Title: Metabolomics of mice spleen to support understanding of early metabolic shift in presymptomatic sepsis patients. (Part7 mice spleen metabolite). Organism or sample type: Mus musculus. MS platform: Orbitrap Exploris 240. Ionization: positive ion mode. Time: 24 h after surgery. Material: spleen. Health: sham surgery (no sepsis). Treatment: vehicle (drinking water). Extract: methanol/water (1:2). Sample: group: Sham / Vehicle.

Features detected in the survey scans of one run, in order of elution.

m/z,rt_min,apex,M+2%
638.052,6.56,2.5e5,-
120.081,6.58,1.8e6,-
332.218,6.58,1.7e6,-
334.176,6.58,1.5e6,-
651.917,6.58,1.4e6,-
253.152,6.58,1.3e6,-
132.102,6.58,1.3e6,-
434.947,6.58,1.1e6,-
364.187,6.58,4.8e5,-
555.319,6.58,4.5e5,-
598.356,6.58,4.0e5,-
716.641,6.58,3.8e5,-
326.148,6.58,3.7e5,-
716.047,6.58,3.4e5,-
656.349,6.59,2.0e6,-
540.260,6.59,1.9e6,-
483.238,6.59,9.4e5,-
327.137,6.59,6.8e5,-
582.379,6.59,6.0e5,-
351.132,6.59,5.0e5,-
542.799,6.59,4.4e5,-
727.424,6.59,4.1e5,-
357.243,6.59,4.0e5,-
619.741,6.59,3.7e5,-
716.892,6.59,3.5e5,-
318.202,6.59,3.0e5,-
774.172,6.59,2.9e5,-
223.154,6.59,2.2e5,-
535.790,6.59,2.1e5,-
267.168,6.60,2.1e6,-
86.096,6.60,1.8e6,-
658.816,6.60,7.8e5,-
738.400,6.60,7.6e5,-
489.274,6.60,7.5e5,-
738.650,6.60,7.3e5,-
458.309,6.60,6.1e5,-
373.245,6.60,5.8e5,-
456.282,6.60,5.4e5,-
130.086,6.60,5.1e5,-
295.165,6.60,5.0e5,-
377.185,6.60,4.2e5,-
617.966,6.60,3.4e5,-
713.383,6.60,3.2e5,-
699.418,6.61,2.2e6,-
296.158,6.61,2.1e6,-
256.166,6.61,1.9e6,-
385.245,6.61,1.8e6,-
257.150,6.61,1.8e6,-
650.706,6.61,1.6e6,-
655.396,6.61,1.1e6,-
336.192,6.61,9.9e5,-
466.614,6.61,9.9e5,-
626.822,6.61,9.8e5,-
644.909,6.61,8.4e5,-
415.219,6.61,8.4e5,-
331.989,6.61,7.7e5,-
430.275,6.61,7.6e5,-
358.174,6.61,6.4e5,-
302.207,6.61,6.2e5,-
490.286,6.61,5.3e5,-
592.838,6.61,4.5e5,-
288.192,6.61,4.2e5,-
497.480,6.61,3.2e5,-
636.034,6.61,2.4e5,-
437.201,6.61,2.3e5,-
413.545,6.62,2.2e6,-
440.191,6.62,2.1e6,-
316.223,6.62,1.6e6,-
642.101,6.62,7.4e5,-
368.161,6.62,6.4e5,-
407.228,6.62,5.4e5,-
855.798,6.62,4.4e5,-
630.805,6.62,4.4e5,-
510.783,6.62,3.8e5,-
646.773,6.62,3.6e5,-
418.552,6.62,3.5e5,-
405.215,6.62,3.1e5,-
225.160,6.62,2.8e5,-
68.869,6.62,2.8e5,-
478.265,6.62,2.6e5,-
169.086,6.62,2.6e5,-
717.393,6.62,2.3e5,-
685.636,6.62,2.1e5,-
68.925,6.62,2.0e5,-
495.767,6.63,9.1e5,-
338.205,6.63,5.7e5,-
774.730,6.63,5.4e5,-
903.349,6.63,5.4e5,-
557.329,6.63,5.2e5,-
774.300,6.63,5.0e5,-
399.260,6.63,4.6e5,-
187.096,6.63,4.3e5,-
792.025,6.63,4.0e5,-
905.685,6.63,3.9e5,-
201.123,6.63,3.5e5,-
677.639,6.63,2.5e5,-
685.892,6.63,2.2e5,-
687.885,6.64,1.5e6,-
688.135,6.64,1.4e6,-
687.634,6.64,9.5e5,-
